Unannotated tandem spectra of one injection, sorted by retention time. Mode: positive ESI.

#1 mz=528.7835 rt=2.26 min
(95.0472,14); (107.0836,12); (124.1115,16); (126.1291,20); (127.0369,21); (145.0473,28); (147.1169,16); (159.1176,26); (161.1328,87); (165.1278,13); (255.2087,51); (256.2165,16); (273.2226,25); (416.3551,100); (417.3573,46); (457.2092,26); (457.7139,12); (462.7499,19); (479.1419,33); (519.7672,57); (520.2743,31); (520.7636,19)

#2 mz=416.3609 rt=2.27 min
(107.0487,67); (126.1266,15); (146.0589,8); (159.1179,13); (161.1315,81); (162.1393,12); (188.0697,19); (205.0952,10); (234.0962,13); (236.1078,100); (237.1102,21); (250.1216,11); (252.1031,33); (255.2114,50); (273.2209,63); (274.2266,12); (294.1150,74); (295.1149,18); (340.1309,10); (398.3407,41); (399.3435,12); (414.3454,14)

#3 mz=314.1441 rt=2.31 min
(91.0533,5); (93.0706,7); (103.0538,13); (107.0470,5); (117.0321,21); (121.0635,59); (122.0655,10); (145.0281,100); (146.0315,9); (149.0586,22); (163.0428,5); (166.0859,9); (177.0553,83); (178.0558,30); (261.1692,6); (284.8878,6)

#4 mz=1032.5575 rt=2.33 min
(127.0432,23); (145.0481,38); (163.0643,24); (241.0663,19); (255.2054,98); (259.0759,23); (273.2248,20); (330.8372,18); (396.3281,24); (397.3326,17); (414.3365,100); (415.3487,29); (576.3972,27); (578.3995,20); (622.0394,31); (623.0377,35); (1028.4989,38); (1029.5090,50); (1030.5000,23)

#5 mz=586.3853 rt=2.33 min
(133.1036,6); (134.0945,33); (135.1020,9); (136.1107,50); (137.1223,6); (147.0500,5); (147.1193,5); (155.0664,7); (171.1221,6); (177.1130,7); (253.1948,32); (254.1963,9); (271.2008,10); (352.0224,5); (388.2988,8); (455.9923,9); (475.9874,7); (558.0154,26); (568.3621,100); (569.3117,4); (569.3672,32); (570.3743,9)

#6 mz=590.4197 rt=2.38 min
(120.0804,25); (133.0867,23); (136.1078,32); (140.1053,100); (147.1169,28); (177.1117,27); (215.1445,30); (253.1945,80); (255.2114,89); (271.1884,25); (294.1134,23); (305.2066,26); (306.1112,36); (339.2180,24); (381.0877,29); (411.0904,23); (426.1407,26); (435.2701,25); (572.3900,88); (573.3965,40); (574.1523,25); (575.3716,23)

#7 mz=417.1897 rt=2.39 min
(107.0480,57); (108.0511,5); (130.0643,25); (131.0675,2); (144.0810,3); (146.0581,14); (147.0623,2); (188.0699,100); (189.0739,10); (200.0704,4); (205.0967,3); (234.0905,14); (235.0939,4); (236.1066,3); (248.1042,3); (294.1121,32); (295.1168,6)

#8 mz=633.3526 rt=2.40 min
(131.0632,6); (133.0856,8); (137.0586,8); (173.0731,6); (175.0953,5); (217.1047,8); (243.1209,9); (255.1116,5); (284.1279,8); (299.0724,5); (305.1586,6); (343.1616,38); (344.1724,100); (349.1822,9); (393.2140,10); (394.2306,8); (437.2330,11); (469.2673,12); (512.2387,14); (576.3961,10); (630.3350,8); (630.8306,8)

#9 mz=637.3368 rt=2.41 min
(271.1457,3); (343.1238,3); (343.1638,26); (344.1723,100); (345.1767,13); (469.2566,12); (470.2598,4); (512.2368,11); (513.2425,2); (602.0209,5)

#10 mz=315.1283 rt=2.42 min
(103.0553,8); (105.0682,28); (107.0483,31); (117.0684,5); (121.0637,5); (123.0414,37); (131.0508,6); (133.0634,100); (134.0663,8); (145.0644,45); (149.0603,17); (159.0790,7); (161.0594,15); (162.0630,5); (165.0546,11); (169.0699,5); (175.0743,10); (190.0660,6); (236.0859,5); (261.0892,10); (264.0757,9); (279.0989,5)

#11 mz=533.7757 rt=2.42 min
(85.0267,6); (115.0353,6); (133.0864,6); (134.0960,100); (135.0786,6); (135.1024,15); (136.0840,7); (136.1110,13); (140.1063,39); (161.1337,12); (162.1399,7); (255.2088,18); (256.2175,9); (273.2203,6); (306.1030,8); (408.3250,13); (426.3410,8); (435.2607,6); (524.7525,14); (525.2538,8); (525.7623,8); (526.7560,6)

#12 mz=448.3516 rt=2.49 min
(105.0708,4); (123.0541,4); (145.1023,4); (147.0691,5); (159.1111,5); (161.1307,26); (164.1242,4); (165.0849,7); (175.0773,5); (195.0990,4); (199.1468,4); (255.2096,34); (273.2219,100); (274.2219,24); (395.3111,5); (401.3005,20); (402.2970,5); (403.3105,4); (412.3167,13); (413.3222,15); (430.3316,15); (431.3357,4)

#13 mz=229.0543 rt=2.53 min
(103.0504,4); (115.0555,3); (119.0408,3); (128.0614,30); (129.0672,21); (131.0479,12); (139.0531,18); (140.0573,4); (145.0670,7); (155.0544,10); (157.0645,100); (158.0679,15); (168.0548,7); (169.0592,2); (173.0606,7); (184.0513,12); (185.0592,26); (186.0607,4)

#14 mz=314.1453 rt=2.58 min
(89.0366,5); (91.0540,4); (103.0514,14); (104.0577,3); (117.0327,27); (118.0359,2); (121.0635,38); (122.0671,6); (145.0287,93); (146.0314,9); (147.0409,3); (149.0583,18); (163.0400,2); (177.0541,100); (178.0569,11); (185.0555,2); (229.0546,3)

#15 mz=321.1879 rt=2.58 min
(93.0601,3); (108.0805,63); (109.0807,6); (122.0967,3); (126.0876,13); (132.0765,3); (134.0916,5); (136.0748,100); (137.0804,5); (150.0898,88); (151.0956,14); (168.1018,52); (169.1039,5); (178.0854,24); (179.0886,4); (180.0935,2); (196.0954,21); (197.0965,5); (233.1658,14); (241.1184,2); (261.1599,6); (275.1718,6)

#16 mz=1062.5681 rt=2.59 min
(145.0480,65); (151.0446,44); (162.0522,36); (163.0511,40); (314.1390,57); (325.1198,48); (346.1378,39); (365.1353,36); (396.3245,100); (397.3185,51); (414.3265,68); (415.3427,41); (523.0746,36); (576.3947,41); (577.3862,46); (622.0576,41); (724.2356,47)

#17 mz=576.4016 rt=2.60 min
(109.1016,10); (114.0906,20); (121.0995,9); (126.1276,13); (131.0831,10); (133.0992,11); (143.0874,10); (145.1042,9); (147.1175,10); (157.1019,30); (159.1144,9); (161.1326,8); (173.1297,7); (253.1951,100); (254.2004,26); (271.2031,20); (414.3452,9); (433.2588,16); (558.3762,74); (559.3817,31); (560.3859,10); (574.3833,19)

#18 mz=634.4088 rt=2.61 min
(131.0849,4); (147.1173,3); (149.0957,11); (157.1006,7); (159.1160,3); (163.1118,4); (253.1947,39); (254.1983,9); (271.2057,16); (272.2104,4); (394.3093,2); (433.2574,12); (434.2624,3); (545.3480,17); (546.3523,7); (556.3661,7); (557.3666,3); (574.3735,100); (575.3770,37); (576.3784,6); (616.3854,10); (617.3841,3)

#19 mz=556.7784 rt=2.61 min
(121.1006,8); (131.0831,8); (145.0485,5); (149.0950,19); (157.0997,14); (159.1165,6); (163.1111,9); (253.1941,19); (271.2050,7); (412.3235,11); (456.1985,36); (456.6985,18); (457.2035,6); (479.1377,6); (512.2410,6); (517.7491,13); (518.2452,15); (526.7555,100); (527.2565,54); (527.7578,20); (528.2639,5); (547.7631,5)

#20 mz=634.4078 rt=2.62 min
(121.1011,3); (131.0837,5); (147.1166,4); (149.0957,20); (157.0999,9); (159.1160,4); (163.1109,6); (197.1308,3); (253.1948,52); (254.1977,11); (271.2044,21); (377.2862,3); (433.2581,14); (545.3478,19); (546.3503,7); (556.3631,8); (557.3607,4); (574.3730,100); (575.3769,39); (576.3807,7); (616.3814,13); (617.3862,5)

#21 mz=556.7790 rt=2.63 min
(109.1024,10); (121.1010,13); (127.0378,9); (131.0842,26); (133.1008,13); (140.1053,9); (145.0482,15); (147.1167,10); (149.0941,39); (157.1006,28); (163.1112,23); (253.1954,40); (271.2064,10); (412.3187,16); (456.1973,33); (456.7008,17); (472.3436,14); (479.1379,12); (517.7479,12); (526.7572,100); (527.2598,52); (527.7575,26)

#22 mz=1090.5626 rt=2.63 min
(115.0358,6); (133.0504,5); (145.0490,11); (163.0583,13); (166.1239,6); (253.1956,24); (259.0804,5); (271.2078,14); (325.1095,5); (365.2818,6); (383.2981,4); (394.3078,5); (412.3152,7); (436.3167,4); (454.3322,5); (472.3468,3); (634.3887,4); (1030.5151,100); (1031.4027,3); (1031.5200,56); (1032.5197,23); (1072.5250,6)

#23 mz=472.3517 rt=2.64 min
(121.0966,10); (131.0843,15); (133.1003,11); (147.1168,19); (149.0959,26); (157.0985,25); (175.1072,8); (194.0838,12); (211.1498,20); (253.1955,66); (254.1998,13); (271.2052,100); (272.2072,20); (345.1814,70); (346.1850,19); (383.2973,22); (394.3129,27); (412.3220,89); (413.3210,25); (414.3378,13); (454.3306,24); (470.2695,31)

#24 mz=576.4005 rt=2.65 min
(109.0995,6); (114.0903,12); (121.1003,6); (124.1108,6); (126.1266,10); (131.0845,4); (133.1001,7); (145.0999,6); (147.1163,14); (157.1006,31); (159.1162,12); (171.1166,6); (197.1320,5); (253.1948,100); (254.1986,19); (271.2057,23); (272.2089,4); (396.3254,6); (433.2575,6); (558.3784,88); (559.3808,33); (560.3848,6)

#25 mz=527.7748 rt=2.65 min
(97.0277,9); (109.1005,8); (115.0380,8); (126.1266,12); (127.0375,9); (133.1005,9); (145.0490,14); (147.1161,11); (157.1006,23); (159.1158,9); (253.1945,37); (414.3360,50); (415.3398,14); (446.7379,8); (456.1984,50); (456.6996,20); (461.7430,20); (462.2448,10); (479.1372,17); (518.7587,100); (519.2581,64); (519.7583,26)

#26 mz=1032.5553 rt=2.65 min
(115.0378,8); (127.0380,5); (133.0495,6); (145.0485,19); (163.0592,18); (253.1950,27); (271.2063,13); (295.1024,10); (325.1131,8); (396.3255,56); (397.3296,18); (414.3368,100); (415.3397,28); (576.3891,43); (577.3922,14); (870.4825,7); (900.4955,7); (1014.5264,6)

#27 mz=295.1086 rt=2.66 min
(85.0260,49); (93.0685,6); (95.0502,5); (97.0272,100); (99.0377,4); (107.0440,4); (109.0297,13); (109.0540,5); (115.0378,63); (116.0415,5); (127.0384,24); (128.0425,4); (133.0507,14); (145.0503,19); (146.0490,5); (202.1036,4); (251.0588,4)

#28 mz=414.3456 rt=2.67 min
(109.1008,11); (114.0902,10); (121.0999,16); (124.1107,8); (126.1264,11); (133.0999,11); (145.0997,10); (147.1167,21); (157.1003,41); (159.1163,18); (171.1165,11); (173.1310,7); (175.1112,22); (197.1316,10); (211.1471,8); (253.1946,100); (254.1982,18); (271.2060,67); (272.2088,12); (396.3258,95); (397.3283,26); (398.3337,7)

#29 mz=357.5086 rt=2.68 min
(95.0824,15); (98.9751,17); (105.0717,16); (107.0851,22); (116.9825,15); (119.0847,21); (125.1196,14); (133.1013,16); (145.0976,17); (157.1012,24); (158.9961,18); (171.1143,16); (177.0096,14); (201.0055,42); (219.0171,41); (237.0276,100); (253.1960,27); (261.0283,27); (271.2055,14); (279.0376,59); (315.0366,14); (345.0486,18)

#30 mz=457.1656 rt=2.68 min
(85.0249,17); (97.0270,40); (99.0434,13); (101.0234,5); (103.0363,5); (109.0258,11); (115.0378,53); (127.0391,40); (133.0481,15); (145.0490,100); (163.0549,9); (169.0463,5); (181.0477,5); (199.0773,21); (200.0746,6); (211.0675,6); (229.0715,5); (241.0682,6); (242.0755,5); (259.0776,5); (339.2249,4); (377.0992,7)

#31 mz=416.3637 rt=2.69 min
(107.0846,5); (121.1013,5); (124.1099,4); (126.1261,6); (133.0995,8); (147.1150,13); (157.0997,11); (159.1152,11); (161.1319,23); (171.1154,6); (173.1307,5); (175.1124,8); (253.1958,26); (254.1972,12); (255.2111,15); (271.2066,39); (272.2094,9); (273.2205,20); (396.3236,26); (397.3292,11); (398.3410,19); (414.3374,100)

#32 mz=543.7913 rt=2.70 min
(85.0268,12); (114.0911,12); (126.1265,28); (127.0404,25); (145.0495,47); (147.1171,15); (156.0775,14); (161.1329,86); (255.2115,46); (414.3367,32); (416.3523,77); (417.3526,31); (462.7535,25); (463.2555,13); (472.2100,94); (472.7145,36); (473.2119,12); (474.3593,14); (509.1475,26); (534.7736,100); (535.2737,60); (535.7721,34)

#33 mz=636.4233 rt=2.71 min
(131.0844,3); (147.1155,3); (149.0950,11); (161.1317,7); (163.1112,5); (255.2106,40); (256.2140,8); (273.2213,6); (435.2745,28); (436.2775,7); (519.3309,2); (547.3625,18); (548.3664,6); (558.3793,6); (559.3744,3); (576.3889,100); (577.3923,37); (578.3959,7); (618.3999,10); (619.4023,3)

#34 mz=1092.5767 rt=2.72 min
(115.0378,2); (133.0485,2); (145.0480,6); (149.0951,4); (163.0591,7); (166.1213,2); (255.2100,7); (273.2210,7); (295.1016,3); (325.1133,3); (385.3093,3); (414.3368,3); (435.2737,2); (576.3871,2); (1003.5052,3); (1032.5341,100); (1033.5375,52); (1034.5406,17); (1035.5444,3); (1074.5443,4)

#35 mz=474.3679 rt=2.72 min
(121.1007,3); (131.0852,6); (140.1059,5); (145.1001,4); (147.1157,6); (149.0954,20); (159.1160,4); (161.1320,27); (162.1309,5); (163.1109,10); (255.2105,25); (256.2145,5); (273.2213,100); (274.2245,20); (385.3109,26); (386.3143,7); (396.3268,15); (397.3236,6); (414.3372,92); (415.3395,28); (416.3436,3); (456.3469,11)

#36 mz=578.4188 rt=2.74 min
(114.0908,11); (124.1110,6); (126.1266,9); (127.0377,5); (145.0486,8); (145.1009,6); (147.1165,14); (159.1162,7); (161.1319,31); (162.1366,5); (253.1965,11); (255.2108,100); (256.2149,19); (273.2215,16); (414.3360,5); (435.2742,22); (436.2763,7); (474.3593,5); (558.3798,7); (560.3937,64); (561.3992,23); (576.3894,66)

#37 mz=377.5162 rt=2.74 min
(97.0290,13); (98.9750,16); (105.0688,12); (147.1115,12); (149.0970,12); (158.9956,12); (159.1146,14); (161.1307,47); (173.1320,14); (177.0060,22); (189.0073,22); (201.0079,29); (213.0055,17); (219.0168,52); (237.0298,100); (255.0393,13); (255.2085,28); (261.0294,22); (279.0394,27); (285.0270,12); (315.2316,14); (363.0597,33)

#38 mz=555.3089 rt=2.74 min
(127.0387,7); (131.0848,9); (145.0482,10); (149.0953,19); (161.1318,20); (163.1116,9); (255.2110,16); (273.2203,6); (414.3362,12); (435.2742,5); (457.2062,69); (457.7079,24); (458.2084,6); (474.3555,9); (479.1380,5); (513.2528,5); (518.7603,12); (519.2542,12); (527.7637,100); (528.2658,43); (528.7666,14); (548.7700,6)

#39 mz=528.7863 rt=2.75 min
(97.0277,7); (124.1109,7); (126.1269,10); (127.0375,6); (145.0487,13); (147.1164,7); (161.1321,31); (255.2106,22); (358.1717,8); (416.3524,53); (417.3555,16); (447.7437,7); (453.7457,6); (457.2069,91); (457.7089,41); (458.2093,12); (462.7519,17); (463.2526,7); (479.1372,13); (519.7673,100); (520.2673,66); (520.7673,23)

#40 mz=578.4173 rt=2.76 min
(91.0373,3); (114.0904,10); (124.1115,4); (126.1273,8); (133.1003,3); (135.1160,3); (145.0492,4); (145.1007,6); (147.1160,12); (159.1165,7); (161.1318,31); (162.1364,4); (173.1324,5); (255.2106,100); (256.2144,20); (273.2215,12); (274.2244,3); (435.2739,21); (436.2774,6); (560.3945,76); (561.3969,28); (562.3995,5)

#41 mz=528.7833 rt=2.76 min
(97.0272,10); (115.0380,9); (124.1115,9); (126.1268,12); (127.0379,11); (145.0488,18); (147.1161,10); (161.1320,41); (255.2108,31); (358.1725,15); (416.3523,69); (417.3564,22); (447.7463,9); (457.2065,96); (457.7083,40); (458.2097,14); (462.7509,17); (463.2528,9); (479.1372,16); (519.7670,100); (520.2665,70); (520.7679,25)

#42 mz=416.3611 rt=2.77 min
(107.0843,4); (114.0901,8); (124.1110,7); (126.1264,10); (133.0994,5); (135.1163,5); (145.1004,7); (147.1159,17); (149.1323,4); (159.1161,12); (161.1315,100); (162.1354,12); (163.1114,5); (173.1319,8); (199.1476,4); (215.1792,4); (255.2105,73); (256.2139,15); (273.2212,98); (274.2245,19); (398.3410,90); (399.3437,26)

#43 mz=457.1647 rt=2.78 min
(85.0270,44); (91.0383,4); (97.0271,75); (98.0300,3); (99.0420,5); (103.0387,2); (109.0263,18); (115.0378,65); (116.0412,4); (127.0379,69); (128.0419,5); (133.0486,20); (145.0488,100); (146.0513,7); (163.0592,17); (193.0490,6); (211.0621,3); (223.0604,7); (229.0704,2); (241.0703,14); (259.0807,7); (295.1021,6)

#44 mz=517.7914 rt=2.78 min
(85.0274,4); (97.0273,6); (114.0906,2); (115.0378,6); (127.0376,6); (133.0489,2); (145.0485,10); (147.1166,3); (161.1319,8); (163.0589,4); (255.2108,15); (256.2137,3); (273.2224,7); (398.3419,4); (416.3522,100); (417.3558,27); (418.3579,4)

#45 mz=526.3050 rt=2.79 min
(97.0269,12); (115.0380,9); (126.1262,12); (127.0377,12); (145.0481,19); (147.1160,10); (161.1316,40); (255.2102,31); (273.2206,10); (358.1721,13); (398.3409,8); (416.3516,85); (417.3546,23); (447.7453,8); (457.2059,90); (457.7072,33); (462.7498,19); (463.2519,7); (479.1353,14); (519.7663,100); (520.2659,59); (520.7666,17)

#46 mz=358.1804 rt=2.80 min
(97.0271,11); (98.9743,16); (105.0682,13); (121.1007,12); (145.0997,12); (147.1163,27); (158.9962,19); (159.1180,13); (161.1322,60); (170.9952,12); (173.1311,25); (177.0068,26); (189.0050,18); (201.0068,38); (219.0168,51); (237.0283,100); (255.0411,17); (255.2097,34); (256.2116,14); (261.0283,23); (273.2199,16); (279.0381,28)

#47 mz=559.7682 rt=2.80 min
(161.1329,24); (237.0264,50); (255.2118,28); (279.0404,19); (317.6855,20); (326.6910,26); (327.1871,16); (345.0494,21); (363.0605,61); (364.0624,15); (381.0709,24); (389.7061,22); (390.2100,15); (416.3533,100); (417.3553,28); (457.2046,16); (470.7328,35); (527.7639,26); (528.2740,23); (528.7685,35); (529.2736,21); (536.7504,23)

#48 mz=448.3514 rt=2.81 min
(128.0669,4); (147.1160,3); (156.1026,5); (159.1144,3); (161.1315,17); (162.1340,3); (173.1309,2); (255.2086,17); (256.2157,3); (273.2217,41); (274.2258,5); (383.2949,9); (384.2994,3); (412.3147,5); (416.3509,7); (430.3318,100); (431.3348,30); (432.3388,4)

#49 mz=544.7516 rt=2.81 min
(145.0504,6); (161.1343,6); (187.9768,7); (203.9743,6); (215.9703,7); (234.9882,6); (255.2086,21); (273.2188,11); (275.9922,26); (277.0015,13); (287.9917,6); (289.0016,10); (290.0054,7); (378.0220,16); (379.0329,9); (398.3471,7); (414.3424,10); (416.3512,100); (417.3555,24); (418.3542,5); (458.3636,6); (474.3542,8)

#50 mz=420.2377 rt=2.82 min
(126.0902,3); (161.1310,2); (162.1360,3); (235.1227,5); (236.1272,2); (256.2132,3); (274.2256,3); (295.1440,100); (296.1470,19); (297.1503,2); (399.3466,3); (417.3551,14); (418.3561,5)

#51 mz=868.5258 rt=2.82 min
(127.0403,39); (189.0493,20); (245.0788,20); (251.1089,20); (255.2216,29); (416.3502,100); (430.2285,20); (431.3407,28); (497.6526,19); (527.7485,22); (529.2753,36); (537.2805,24); (578.3942,30); (611.7105,23); (622.0216,56); (807.1705,19)

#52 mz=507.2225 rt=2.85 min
(107.0525,8); (119.0866,6); (130.0636,8); (133.0639,22); (158.0724,7); (158.0966,100); (159.1010,11); (165.0549,33); (168.0799,14); (188.0699,42); (203.0780,6); (203.1185,7); (207.0999,5); (214.0855,66); (228.0747,7); (231.0862,6); (231.1129,48); (232.1138,9); (285.1143,20); (303.1201,25); (311.0908,5); (339.2196,6)

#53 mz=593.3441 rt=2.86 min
(126.0929,7); (166.0852,8); (180.1013,17); (285.1587,7); (300.1801,4); (301.1578,5); (303.1707,4); (343.1116,4); (343.1649,39); (344.1709,72); (345.1814,98); (346.1838,18); (438.2322,6); (466.2328,17); (467.2327,6); (468.2493,100); (469.2505,32); (470.2211,5); (470.2628,63); (471.2688,14); (590.4025,4); (591.3119,13)

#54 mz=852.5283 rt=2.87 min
(138.0547,79); (193.1404,89); (236.1247,78); (241.0841,80); (323.1331,100); (356.2079,77); (416.3465,81); (465.1066,77); (502.1034,81); (506.1919,87); (807.9791,85)

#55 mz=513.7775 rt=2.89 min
(93.0677,14); (95.0816,18); (97.0280,26); (115.0368,28); (124.1114,44); (126.1257,42); (145.0494,17); (147.1174,31); (161.1324,90); (162.1364,15); (163.0577,15); (173.1323,17); (255.2125,51); (256.2132,22); (416.3507,100); (417.3587,33); (442.2017,38); (442.6997,24); (449.1283,53); (504.7608,44); (505.2566,34); (505.7649,16)

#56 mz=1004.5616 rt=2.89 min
(97.0263,25); (114.0856,15); (115.0368,38); (163.0574,13); (211.0606,18); (255.2101,62); (273.2216,56); (295.1059,31); (398.3440,42); (416.3485,100); (417.3539,55); (435.2693,18); (578.4046,46); (579.4075,31); (710.4447,15); (842.4769,17); (986.5258,28); (987.5222,16); (1002.5272,22)

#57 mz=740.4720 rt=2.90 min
(114.0899,18); (126.1278,9); (127.0372,9); (145.0481,25); (147.1143,7); (161.1326,22); (163.0580,8); (255.2099,100); (256.2131,23); (273.2206,17); (398.3432,6); (416.3448,8); (597.3238,11); (722.4480,60); (723.4473,24); (724.4652,6)

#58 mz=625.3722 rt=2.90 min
(344.1725,2); (393.9697,3); (413.9772,2); (455.9881,3); (468.2485,5); (469.2537,2); (475.9937,4); (477.9894,6); (540.0070,15); (541.0100,4); (558.0168,5); (593.3329,3); (622.0291,100); (623.0314,29)

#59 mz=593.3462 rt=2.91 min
(285.1586,3); (343.1646,44); (344.1725,100); (345.1754,20); (346.1816,2); (468.2511,16); (469.2563,13); (470.2601,5)

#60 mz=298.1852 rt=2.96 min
(124.0753,16); (126.0904,32); (152.0703,29); (160.0775,12); (166.0860,63); (167.0900,9); (178.0855,37); (180.1005,32); (198.1156,15); (211.1227,35); (212.1281,25); (213.1397,40); (225.1378,33); (226.1455,23); (227.1536,11); (269.1305,13); (270.1345,15); (271.1435,26); (272.1519,24); (273.1557,8); (285.1593,100); (286.1641,30)

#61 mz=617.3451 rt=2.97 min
(148.0737,19); (190.0831,42); (202.0828,68); (203.0871,11); (281.1623,12); (315.1665,44); (316.1693,8); (325.1523,7); (327.1665,34); (328.1687,6); (345.1826,10); (367.1637,31); (401.1412,12); (470.2658,10); (477.9906,6); (492.2469,100); (493.2489,34); (494.2561,6); (508.2097,7); (540.0054,11); (573.3446,6); (595.3440,11)

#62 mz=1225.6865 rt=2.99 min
(470.2631,6); (595.3496,100); (596.3527,34); (597.3508,9); (617.3389,2); (633.2960,13); (634.2967,5); (1221.9152,4); (1221.9834,8); (1222.9891,3)

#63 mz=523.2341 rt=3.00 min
(107.0480,38); (108.0542,3); (188.0707,10); (234.0948,3); (236.1071,41); (237.1115,7); (238.1195,2); (252.0984,8); (264.1063,2); (271.1446,5); (272.1513,12); (273.1560,3); (294.1127,100); (295.1148,20); (296.1193,4); (306.1145,2); (311.1343,4); (340.1328,6); (342.1450,3); (400.1530,30); (401.1596,7); (521.3149,2)

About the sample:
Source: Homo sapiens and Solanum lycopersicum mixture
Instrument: maXis
This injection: serum percent: 0; extract: 70/30 methanol/water, SPE Oasis HLB; material: mixture of human serum (NIST SRM 1950), human fecal extracts and tomato seedling extract
Title: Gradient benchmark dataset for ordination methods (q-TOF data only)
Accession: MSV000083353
